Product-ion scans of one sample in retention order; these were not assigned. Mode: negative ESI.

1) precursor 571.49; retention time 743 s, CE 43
m/z:125.68, h:57
m/z:198.98, h:59
m/z:222.11, h:59
m/z:302.97, h:64
m/z:320.98, h:64
m/z:330.99, h:100
m/z:354.98, h:57
m/z:376.98, h:55
m/z:464.97, h:69
m/z:558.69, h:64

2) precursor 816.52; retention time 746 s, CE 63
m/z:168.04, h:71
m/z:224.06, h:7
m/z:255.23, h:100
m/z:256.23, h:12
m/z:279.22, h:82
m/z:280.23, h:8
m/z:281.24, h:16
m/z:283.26, h:10
m/z:303.22, h:42
m/z:305.24, h:44

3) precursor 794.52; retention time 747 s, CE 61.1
m/z:168.04, h:63
m/z:224.07, h:11
m/z:255.23, h:81
m/z:256.23, h:15
m/z:279.23, h:82
m/z:280.18, h:5
m/z:280.23, h:21
m/z:281.24, h:100
m/z:282.24, h:23
m/z:283.23, h:4

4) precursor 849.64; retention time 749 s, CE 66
m/z:168.04, h:100
m/z:169.04, h:5
m/z:255.23, h:2

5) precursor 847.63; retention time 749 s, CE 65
m/z:168.04, h:100
m/z:169.04, h:3

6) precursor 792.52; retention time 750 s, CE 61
m/z:168.04, h:21
m/z:224.06, h:7
m/z:255.23, h:52
m/z:256.23, h:11
m/z:279.23, h:100
m/z:280.23, h:21
m/z:281.24, h:30
m/z:282.24, h:6

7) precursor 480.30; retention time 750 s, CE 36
m/z:168.03, h:4
m/z:196.03, h:3
m/z:224.06, h:7
m/z:228.99, h:4
m/z:255.22, h:100
m/z:256.23, h:17
m/z:272.95, h:3
m/z:276.98, h:4
m/z:352.97, h:4
m/z:440.97, h:4

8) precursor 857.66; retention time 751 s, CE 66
m/z:122.98, h:2
m/z:168.04, h:100
m/z:169.04, h:5
m/z:279.22, h:3
m/z:799.66, h:2

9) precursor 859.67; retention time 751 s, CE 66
m/z:122.98, h:3
m/z:152.99, h:5
m/z:168.04, h:100
m/z:169.04, h:9
m/z:170.04, h:3
m/z:216.99, h:4
m/z:241.00, h:6
m/z:279.23, h:10
m/z:283.25, h:8
m/z:470.97, h:3

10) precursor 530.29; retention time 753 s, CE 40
m/z:168.04, h:4
m/z:224.06, h:14
m/z:225.06, h:2
m/z:230.98, h:3
m/z:242.08, h:3
m/z:255.23, h:100
m/z:256.23, h:19
m/z:257.23, h:5
m/z:274.16, h:3
m/z:308.98, h:2

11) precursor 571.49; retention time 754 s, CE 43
m/z:150.99, h:60
m/z:181.09, h:57
m/z:230.98, h:54
m/z:285.17, h:65
m/z:319.01, h:61
m/z:322.97, h:59
m/z:326.98, h:82
m/z:364.97, h:75
m/z:388.97, h:100
m/z:502.96, h:54

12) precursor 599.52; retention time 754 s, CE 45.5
m/z:195.96, h:32
m/z:208.82, h:46
m/z:264.99, h:38
m/z:316.99, h:44
m/z:364.98, h:35
m/z:372.99, h:40
m/z:376.97, h:100
m/z:391.97, h:58
m/z:426.96, h:39
m/z:431.98, h:39

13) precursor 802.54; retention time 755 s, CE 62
m/z:168.04, h:25
m/z:224.06, h:7
m/z:255.22, h:76
m/z:256.23, h:13
m/z:279.22, h:100
m/z:280.23, h:21
m/z:281.20, h:9
m/z:281.24, h:47
m/z:282.24, h:8
m/z:303.22, h:4

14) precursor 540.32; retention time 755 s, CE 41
m/z:152.99, h:6
m/z:168.04, h:3
m/z:224.06, h:8
m/z:255.23, h:100
m/z:256.23, h:19
m/z:257.23, h:6
m/z:266.98, h:3
m/z:269.23, h:4
m/z:306.98, h:4
m/z:338.98, h:4

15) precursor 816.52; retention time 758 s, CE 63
m/z:168.04, h:67
m/z:224.06, h:11
m/z:255.23, h:80
m/z:256.23, h:20
m/z:279.23, h:100
m/z:281.24, h:15
m/z:283.26, h:17
m/z:303.22, h:35
m/z:304.23, h:15
m/z:305.24, h:30

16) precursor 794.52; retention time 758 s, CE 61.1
m/z:168.04, h:56
m/z:224.06, h:7
m/z:255.23, h:100
m/z:256.23, h:22
m/z:257.24, h:9
m/z:279.22, h:77
m/z:280.23, h:31
m/z:281.24, h:94
m/z:282.25, h:20
m/z:283.25, h:6

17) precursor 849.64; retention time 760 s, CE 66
m/z:168.04, h:100
m/z:169.04, h:7
m/z:255.23, h:3
m/z:799.65, h:2

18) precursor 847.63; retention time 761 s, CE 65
m/z:168.04, h:100
m/z:169.04, h:3

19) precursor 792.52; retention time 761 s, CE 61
m/z:168.04, h:19
m/z:224.06, h:5
m/z:255.23, h:73
m/z:256.23, h:12
m/z:279.22, h:100
m/z:280.23, h:23
m/z:281.24, h:44
m/z:282.24, h:8
m/z:283.26, h:2

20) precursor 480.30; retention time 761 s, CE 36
m/z:176.99, h:3
m/z:179.98, h:3
m/z:184.04, h:3
m/z:224.06, h:5
m/z:255.23, h:100
m/z:256.23, h:16
m/z:257.23, h:4
m/z:278.99, h:4
m/z:382.99, h:4
m/z:402.97, h:5

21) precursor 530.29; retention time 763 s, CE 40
m/z:152.99, h:4
m/z:168.04, h:3
m/z:224.06, h:10
m/z:242.98, h:2
m/z:255.23, h:100
m/z:256.23, h:19

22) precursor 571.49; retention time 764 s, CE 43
m/z:125.09, h:84
m/z:155.99, h:85
m/z:230.97, h:100
m/z:346.98, h:85
m/z:368.99, h:96
m/z:369.01, h:90
m/z:394.98, h:88
m/z:402.96, h:98
m/z:426.97, h:95
m/z:474.97, h:80

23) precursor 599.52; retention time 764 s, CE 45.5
m/z:196.98, h:67
m/z:266.98, h:72
m/z:290.97, h:89
m/z:312.98, h:73
m/z:313.00, h:100
m/z:334.03, h:76
m/z:356.98, h:76
m/z:385.90, h:76
m/z:438.98, h:66
m/z:478.95, h:87

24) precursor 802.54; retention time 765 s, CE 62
m/z:168.04, h:31
m/z:192.98, h:5
m/z:224.07, h:7
m/z:255.23, h:76
m/z:256.23, h:20
m/z:279.22, h:100
m/z:280.23, h:30
m/z:281.19, h:8
m/z:281.24, h:57
m/z:282.25, h:9

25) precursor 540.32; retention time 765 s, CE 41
m/z:152.99, h:4
m/z:168.04, h:11
m/z:224.06, h:8
m/z:252.99, h:4
m/z:255.23, h:100
m/z:256.20, h:5
m/z:256.23, h:14
m/z:299.00, h:4
m/z:351.97, h:5
m/z:374.99, h:4

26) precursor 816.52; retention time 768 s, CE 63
m/z:168.04, h:64
m/z:224.06, h:18
m/z:255.23, h:100
m/z:256.23, h:15
m/z:279.23, h:97
m/z:280.23, h:16
m/z:281.24, h:29
m/z:283.26, h:17
m/z:303.22, h:35
m/z:305.24, h:51

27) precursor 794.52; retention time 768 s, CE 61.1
m/z:168.04, h:48
m/z:169.04, h:5
m/z:224.07, h:10
m/z:255.23, h:67
m/z:256.23, h:19
m/z:279.18, h:7
m/z:279.23, h:65
m/z:280.23, h:22
m/z:281.24, h:100
m/z:282.24, h:21

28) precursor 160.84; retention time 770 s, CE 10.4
m/z:118.02, h:24
m/z:125.87, h:32
m/z:142.98, h:17
m/z:143.89, h:15
m/z:160.84, h:100

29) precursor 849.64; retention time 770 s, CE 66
m/z:168.04, h:100
m/z:169.04, h:5

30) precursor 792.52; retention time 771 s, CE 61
m/z:152.99, h:3
m/z:168.04, h:20
m/z:224.06, h:7
m/z:248.99, h:3
m/z:255.23, h:50
m/z:256.23, h:11
m/z:279.23, h:100
m/z:280.23, h:23
m/z:281.24, h:36
m/z:282.25, h:7

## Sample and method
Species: Homo sapiens
Acquired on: Agilent 6550 QTOF
Study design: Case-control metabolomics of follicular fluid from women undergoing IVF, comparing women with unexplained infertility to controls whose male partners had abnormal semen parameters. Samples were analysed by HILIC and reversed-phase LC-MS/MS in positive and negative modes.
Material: follicular fluid
Method: RPLC negative mode
Sample: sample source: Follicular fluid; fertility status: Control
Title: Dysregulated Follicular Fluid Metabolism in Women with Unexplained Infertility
